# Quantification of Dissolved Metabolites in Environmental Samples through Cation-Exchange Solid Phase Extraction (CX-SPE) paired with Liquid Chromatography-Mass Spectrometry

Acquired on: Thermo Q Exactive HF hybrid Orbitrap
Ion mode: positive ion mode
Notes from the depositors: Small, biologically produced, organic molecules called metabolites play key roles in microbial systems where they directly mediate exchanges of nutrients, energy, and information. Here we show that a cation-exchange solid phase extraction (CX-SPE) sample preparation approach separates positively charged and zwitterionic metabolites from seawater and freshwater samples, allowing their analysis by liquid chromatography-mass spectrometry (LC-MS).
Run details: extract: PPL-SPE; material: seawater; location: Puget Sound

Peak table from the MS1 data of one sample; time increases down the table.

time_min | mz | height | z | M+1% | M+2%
0.26 | 421.200 | 6.3e4 | - | - | -
0.26 | 231.134 | 5.8e4 | - | - | -
0.26 | 110.060 | 4.8e4 | - | - | -
0.26 | 323.056 | 4.1e4 | - | - | -
0.26 | 108.081 | 3.7e4 | - | - | -
0.26 | 192.138 | 2.7e4 | - | - | -
0.26 | 409.104 | 2.3e4 | - | - | -
0.26 | 158.081 | 2.0e4 | - | - | -
0.28 | 160.097 | 5.5e4 | - | - | -
0.28 | 336.326 | 5.5e4 | - | - | -
0.28 | 158.096 | 4.4e4 | - | - | -
0.28 | 294.032 | 4.0e4 | - | - | -
0.28 | 244.133 | 2.9e4 | - | - | -
0.28 | 286.212 | 2.2e4 | - | - | -
0.28 | 240.142 | 2.0e4 | - | - | -
0.28 | 92.008 | 1.9e4 | - | - | -
0.28 | 153.066 | 1.9e4 | - | - | -
0.29 | 212.033 | 1.5e5 | - | - | -
0.29 | 166.975 | 8.4e4 | - | - | -
0.29 | 80.948 | 5.6e4 | - | - | -
0.29 | 156.077 | 4.4e4 | - | - | -
0.29 | 154.990 | 4.2e4 | - | - | -
0.29 | 334.234 | 1.8e4 | - | - | -
0.29 | 536.165 | 1.8e4 | - | - | -
0.31 | 88.113 | 1.2e5 | - | - | -
0.31 | 251.991 | 5.3e4 | - | - | -
0.31 | 126.077 | 4.1e4 | - | - | -
0.31 | 220.169 | 2.1e4 | - | - | -
0.32 | 88.051 | 5.2e4 | - | - | -
0.32 | 108.056 | 2.9e4 | - | - | -
0.32 | 198.185 | 2.0e4 | - | - | -
0.35 | 213.094 | 1.0e5 | - | - | -
0.35 | 391.190 | 2.9e4 | - | - | -
0.35 | 210.112 | 2.8e4 | - | - | -
0.35 | 381.109 | 2.1e4 | - | - | -
0.35 | 115.076 | 1.8e4 | - | - | -
0.37 | 151.032 | 2.2e4 | - | - | -
0.39 | 73.065 | 3.4e4 | - | - | -
0.39 | 93.034 | 2.8e4 | - | - | -
0.39 | 150.091 | 1.8e4 | - | - | -
0.39 | 61.061 | 1.7e4 | - | - | -
0.39 | 230.118 | 1.6e4 | - | - | -
0.40 | 256.059 | 6.5e4 | - | - | -
0.40 | 467.146 | 3.7e4 | - | - | -
0.40 | 126.077 | 3.7e4 | - | - | -
0.40 | 252.025 | 2.5e4 | - | - | -
0.40 | 164.118 | 2.2e4 | - | - | -
0.42 | 91.051 | 1.0e5 | - | - | -
0.42 | 144.927 | 5.1e4 | - | - | -
0.42 | 94.053 | 2.4e4 | - | - | -
0.42 | 119.090 | 2.1e4 | - | - | -
0.42 | 591.403 | 1.8e4 | - | - | -
0.42 | 158.118 | 1.8e4 | - | - | -
0.42 | 113.060 | 1.7e4 | - | - | -
0.43 | 135.102 | 2.4e4 | - | - | -
0.43 | 251.985 | 1.8e4 | - | - | -
0.45 | 62.982 | 1.8e5 | - | - | -
0.45 | 84.064 | 6.8e4 | - | - | -
0.45 | 82.053 | 2.0e4 | - | - | -
0.45 | 273.254 | 1.9e4 | - | - | -
0.45 | 155.082 | 1.8e4 | - | - | -
0.45 | 316.321 | 1.7e4 | - | - | -
0.47 | 89.108 | 1.1e5 | - | - | -
0.47 | 136.076 | 2.8e4 | - | - | -
0.47 | 331.201 | 2.7e4 | - | - | -
0.47 | 369.102 | 2.2e4 | - | - | -
0.47 | 252.049 | 2.0e4 | - | - | -
0.47 | 182.190 | 2.0e4 | - | - | -
0.47 | 228.215 | 1.7e4 | - | - | -
0.48 | 236.073 | 1.4e5 | - | - | -
0.48 | 111.067 | 1.1e5 | - | - | -
0.48 | 292.035 | 1.1e5 | - | - | -
0.48 | 79.042 | 4.2e4 | - | - | -
0.48 | 299.160 | 1.9e4 | - | - | -
0.48 | 140.143 | 1.7e4 | - | - | -
0.50 | 282.030 | 8.9e4 | - | - | -
0.50 | 223.977 | 6.0e4 | - | - | -
0.50 | 371.092 | 3.1e4 | - | - | -
0.50 | 141.066 | 2.3e4 | - | - | -
0.50 | 226.211 | 2.1e4 | - | - | -
0.50 | 191.129 | 2.0e4 | - | - | -
0.50 | 242.284 | 2.0e4 | - | - | -
0.52 | 302.138 | 2.8e4 | - | - | -
0.52 | 384.978 | 2.2e4 | - | - | -
0.53 | 164.107 | 2.3e4 | - | - | -
0.56 | 180.159 | 2.7e4 | - | - | -
0.56 | 399.972 | 2.6e4 | - | - | -
0.56 | 164.067 | 2.4e4 | - | - | -
0.58 | 186.221 | 4.2e4 | - | - | -
0.58 | 275.277 | 3.8e4 | - | - | -
0.58 | 286.249 | 3.5e4 | - | - | -
0.58 | 251.055 | 2.2e4 | - | - | -
0.58 | 352.321 | 1.9e4 | - | - | -
0.59 | 416.021 | 2.5e4 | - | - | -
0.59 | 410.374 | 2.3e4 | - | - | -
0.59 | 226.108 | 2.3e4 | - | - | -
0.59 | 178.986 | 2.2e4 | - | - | -
0.59 | 166.086 | 2.1e4 | - | - | -
0.59 | 215.103 | 2.0e4 | - | - | -
0.59 | 111.081 | 1.6e4 | - | - | -
